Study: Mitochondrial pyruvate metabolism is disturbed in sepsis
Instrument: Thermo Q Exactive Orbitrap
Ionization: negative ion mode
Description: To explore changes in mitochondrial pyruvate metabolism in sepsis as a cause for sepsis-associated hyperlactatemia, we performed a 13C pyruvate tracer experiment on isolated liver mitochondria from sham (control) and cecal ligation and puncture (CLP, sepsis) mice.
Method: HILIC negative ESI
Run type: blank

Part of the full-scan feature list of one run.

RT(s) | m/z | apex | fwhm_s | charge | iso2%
1744 | 293.222 | 1.2e6 | 12 | - | -
1745 | 310.176 | 8.7e6 | 2 | - | -
1745 | 392.243 | 4.6e6 | 13 | 1 | -
1745 | 332.221 | 3.4e6 | 28 | - | -
1745 | 293.211 | 2.3e6 | 18 | - | -
1745 | 323.221 | 2.2e6 | 11 | - | -
1745 | 438.341 | 2.2e6 | 13 | - | -
1746 | 234.113 | 8.1e6 | 11 | 1 | -
1746 | 466.365 | 2.6e6 | 13 | - | -
1747 | 199.170 | 1.3e7 | 14 | 1 | -
1747 | 346.258 | 5.3e6 | 26 | 1 | -
1747 | 113.024 | 2.2e6 | 3 | - | -
1747 | 531.344 | 1.5e6 | 22 | - | -
1747 | 437.338 | 7.9e6 | 13 | - | -
1747 | 435.286 | 5.6e6 | 22 | - | -
1747 | 308.222 | 2.7e6 | 15 | - | -
1747 | 344.185 | 1.3e6 | 13 | - | -
1748 | 465.333 | 7.5e6 | 16 | - | -
1748 | 359.253 | 5.1e6 | 14 | 1 | -
1748 | 309.160 | 1.8e6 | 5 | - | -
1748 | 263.164 | 1.2e6 | 11 | - | -
1749 | 336.253 | 5.3e6 | 54 | - | -
1749 | 309.163 | 2.9e6 | 5 | - | -
1751 | 475.317 | 3.0e6 | 19 | - | -
1751 | 221.154 | 1.0e7 | 12 | 1 | -
1751 | 441.296 | 8.0e6 | 15 | 1 | -
1751 | 309.164 | 3.5e6 | 13 | - | -
1751 | 367.295 | 2.4e6 | 32 | - | -
1751 | 347.232 | 2.3e6 | 26 | - | -
1751 | 466.336 | 2.2e6 | 14 | - | -
1751 | 113.024 | 2.1e6 | 5 | - | -
1751 | 436.289 | 1.4e6 | 22 | - | -
1751 | 337.256 | 1.2e6 | 37 | - | -
1752 | 433.306 | 8.4e6 | 12 | 1 | -
1752 | 493.328 | 2.6e6 | 22 | - | -
1752 | 309.185 | 1.6e6 | 11 | - | -
1752 | 434.302 | 1.4e6 | 21 | - | -
1752 | 309.164 | 4.2e6 | 3 | - | -
1752 | 196.134 | 4.1e6 | 15 | - | -
1752 | 373.269 | 1.8e6 | 52 | - | -
1752 | 402.260 | 1.5e6 | 10 | - | -
1753 | 313.237 | 3.0e6 | 13 | - | -
1753 | 331.230 | 1.3e6 | 18 | - | -
1753 | 211.153 | 3.7e6 | 15 | - | -
1754 | 401.257 | 6.3e6 | 12 | - | -
1754 | 279.162 | 4.5e6 | 13 | - | -
1754 | 258.207 | 2.9e6 | 13 | - | -
1754 | 113.024 | 2.3e6 | 9 | - | -
1754 | 458.323 | 2.2e6 | 12 | - | -
1754 | 403.253 | 2.2e6 | 13 | - | -
1754 | 427.308 | 1.6e6 | 12 | - | -
1754 | 367.259 | 9.0e6 | 19 | 1 | -
1754 | 330.227 | 7.0e6 | 18 | - | -
1754 | 340.247 | 5.8e6 | 15 | 1 | -
1754 | 285.225 | 4.3e6 | 13 | - | -
1754 | 425.337 | 2.8e6 | 18 | - | -
1754 | 711.312 | 2.5e6 | 10 | 1 | -
1754 | 675.462 | 2.3e6 | 10 | 1 | -
1756 | 401.337 | 2.6e6 | 38 | 1 | -
1756 | 433.343 | 1.8e6 | 16 | - | -
1756 | 421.342 | 1.7e6 | 25 | - | -
1756 | 488.349 | 3.4e6 | 13 | 1 | -
1756 | 737.579 | 1.1e6 | 7 | - | -
1757 | 399.285 | 9.0e6 | 18 | - | -
1758 | 385.306 | 5.9e6 | 15 | - | -
1758 | 268.227 | 3.8e6 | 14 | - | -
1758 | 278.223 | 3.4e6 | 12 | - | -
1758 | 403.236 | 1.7e6 | 14 | - | -
1758 | 427.281 | 1.3e7 | 14 | - | -
1758 | 400.289 | 2.2e6 | 16 | - | -
1758 | 773.428 | 2.0e6 | 10 | - | -
1758 | 413.264 | 1.3e6 | 30 | - | -
1758 | 269.223 | 1.1e6 | 10 | - | -
1759 | 329.251 | 4.7e6 | 11 | - | -
1759 | 353.184 | 1.3e6 | 5 | - | -
1759 | 360.237 | 1.2e6 | 13 | - | -
1759 | 428.312 | 1.1e6 | 22 | - | -
1760 | 407.267 | 1.4e6 | 13 | - | -
1760 | 313.248 | 1.5e6 | 55 | - | -
1761 | 703.566 | 1.1e6 | 10 | - | -
1761 | 252.160 | 7.5e6 | 13 | 1 | -
1761 | 447.322 | 5.2e6 | 14 | 1 | -
1761 | 423.285 | 5.0e6 | 15 | 1 | -
1761 | 428.284 | 3.0e6 | 15 | - | -
1761 | 180.176 | 2.9e6 | 11 | - | -
1761 | 353.187 | 2.6e6 | 4 | - | -
1761 | 494.396 | 2.2e6 | 15 | 1 | -
1761 | 386.309 | 1.2e6 | 18 | - | -
1762 | 462.285 | 1.3e6 | 13 | - | -
1762 | 334.237 | 9.6e6 | 14 | 1 | -
1762 | 251.249 | 1.7e6 | 11 | - | -
1762 | 436.390 | 1.7e6 | 12 | - | -
1762 | 126.129 | 1.7e6 | 13 | - | -
1763 | 223.170 | 1.6e6 | 14 | - | -
1764 | 293.186 | 2.1e6 | 15 | - | -
1764 | 311.158 | 1.1e6 | 13 | - | -
1764 | 412.269 | 6.2e6 | 14 | 1 | -
1764 | 353.187 | 3.1e6 | 10 | - | -
1764 | 183.139 | 2.0e6 | 15 | - | -
1764 | 472.339 | 1.3e6 | 15 | - | -
1765 | 282.206 | 1.7e7 | 17 | 1 | -
1765 | 365.279 | 9.6e6 | 33 | 1 | -
1765 | 347.268 | 1.6e6 | 14 | - | -
1765 | 755.337 | 1.7e6 | 12 | 1 | -
1766 | 236.129 | 1.2e6 | 28 | - | -
1766 | 309.253 | 1.7e6 | 14 | - | -
1767 | 387.293 | 4.6e6 | 13 | - | -
1767 | 469.328 | 3.0e6 | 27 | - | -
1767 | 494.359 | 1.5e6 | 19 | - | -
1768 | 441.332 | 4.2e6 | 17 | 1 | -
1768 | 470.359 | 2.0e6 | 29 | - | -
1769 | 386.289 | 1.9e7 | 14 | - | -
1769 | 441.369 | 1.4e6 | 17 | - | -
1770 | 369.274 | 1.9e7 | 30 | - | -
1770 | 414.332 | 3.0e6 | 14 | - | -
1770 | 405.251 | 1.9e6 | 18 | - | -
1770 | 191.020 | 1.3e6 | 46 | - | -
1770 | 270.207 | 7.3e6 | 15 | 1 | -
1770 | 397.211 | 1.7e6 | 11 | - | -
1771 | 332.243 | 1.1e6 | 18 | - | -
1772 | 297.242 | 1.1e7 | 15 | - | -
1772 | 184.134 | 2.0e6 | 17 | - | -
1772 | 348.252 | 2.0e6 | 20 | - | -
1772 | 354.310 | 1.6e6 | 13 | - | -
1772 | 537.410 | 1.1e6 | 14 | - | -
1772 | 370.278 | 4.1e6 | 30 | - | -
1772 | 343.123 | 1.3e6 | 21 | - | -
1773 | 113.024 | 2.0e6 | 4 | - | -
1773 | 481.401 | 1.3e6 | 20 | - | -
1773 | 285.242 | 1.1e6 | 18 | - | -
1774 | 199.170 | 1.2e7 | 13 | 1 | -
1774 | 410.290 | 1.4e6 | 28 | - | -
1774 | 451.353 | 3.5e6 | 30 | 1 | -
1774 | 491.349 | 3.1e6 | 39 | 1 | -
1774 | 321.309 | 1.4e6 | 13 | - | -
1774 | 503.286 | 1.2e6 | 12 | - | -
1775 | 341.126 | 1.1e7 | 47 | - | -
1775 | 298.245 | 2.3e6 | 13 | - | -
1775 | 342.125 | 1.4e6 | 36 | - | -
1776 | 357.274 | 1.9e7 | 13 | 1 | -
1776 | 337.284 | 6.7e6 | 13 | 1 | -
1776 | 213.186 | 4.6e6 | 17 | - | -
1776 | 113.024 | 2.4e6 | 9 | - | -
1776 | 281.105 | 2.1e6 | 23 | - | -
1776 | 444.251 | 1.3e6 | 11 | - | -
1776 | 211.170 | 1.2e6 | 22 | - | -
1776 | 320.305 | 6.4e6 | 13 | - | -
1776 | 366.263 | 3.5e6 | 24 | - | -
1776 | 536.407 | 3.5e6 | 26 | - | -
1776 | 380.327 | 2.7e6 | 13 | - | -
1776 | 498.354 | 1.3e6 | 35 | - | -
1777 | 449.301 | 1.0e7 | 13 | 1 | -
1777 | 507.344 | 1.4e6 | 85 | - | -
1777 | 420.294 | 1.2e6 | 91 | - | -
1777 | 295.201 | 9.3e6 | 23 | 1 | -
1777 | 490.364 | 4.4e6 | 14 | 1 | -
1777 | 421.225 | 2.2e6 | 11 | - | -
1778 | 182.118 | 2.1e6 | 19 | - | -
1778 | 377.316 | 2.0e6 | 13 | - | -
1778 | 257.211 | 1.6e6 | 14 | - | -
1778 | 479.385 | 3.6e6 | 21 | - | -
1778 | 387.285 | 1.4e6 | 22 | - | -
1780 | 293.169 | 1.4e6 | 5 | - | -
1780 | 293.186 | 1.2e6 | 10 | - | -
1781 | 359.253 | 3.6e6 | 13 | - | -
1781 | 295.226 | 4.7e6 | 22 | 1 | -
1782 | 430.328 | 5.3e6 | 31 | 1 | -
1782 | 466.365 | 2.1e6 | 11 | - | -
1782 | 489.333 | 1.6e6 | 123 | - | -
1782 | 353.251 | 1.7e6 | 13 | - | -
1783 | 168.176 | 5.2e6 | 13 | - | -
1783 | 415.353 | 2.1e6 | 14 | - | -
1784 | 269.223 | 1.9e6 | 14 | - | -
1784 | 422.309 | 1.4e6 | 40 | - | -
1784 | 295.182 | 1.2e6 | 10 | - | -
1784 | 324.253 | 4.6e6 | 29 | 1 | -
1784 | 262.180 | 4.1e6 | 18 | 1 | -
1784 | 293.170 | 1.6e6 | 10 | - | -
1785 | 340.247 | 1.2e7 | 14 | 1 | -
1785 | 352.247 | 8.2e6 | 15 | - | -
1785 | 165.041 | 4.7e6 | 11 | - | -
1785 | 362.253 | 4.6e6 | 23 | - | -
1786 | 695.317 | 1.6e6 | 11 | 1 | -
1786 | 294.178 | 1.4e6 | 13 | - | -
1786 | 482.396 | 1.3e6 | 21 | - | -
1786 | 472.412 | 1.5e6 | 35 | - | -
1787 | 573.332 | 2.0e7 | 11 | 1 | 5
1787 | 272.222 | 2.0e7 | 14 | 1 | -
1787 | 439.317 | 6.4e6 | 37 | - | -
1787 | 425.374 | 3.2e6 | 14 | - | -
1788 | 674.361 | 1.2e6 | 22 | - | -
1789 | 205.159 | 9.0e6 | 14 | 1 | -
1789 | 234.149 | 1.6e6 | 11 | - | -
1789 | 617.358 | 1.0e7 | 10 | 1 | -
1789 | 269.186 | 2.3e6 | 11 | - | -
1789 | 443.312 | 1.7e6 | 27 | - | -
1789 | 440.320 | 1.6e6 | 38 | - | -
1789 | 454.372 | 1.2e6 | 16 | - | -
1789 | 363.256 | 1.2e6 | 22 | - | -
1790 | 379.295 | 4.5e6 | 16 | - | -
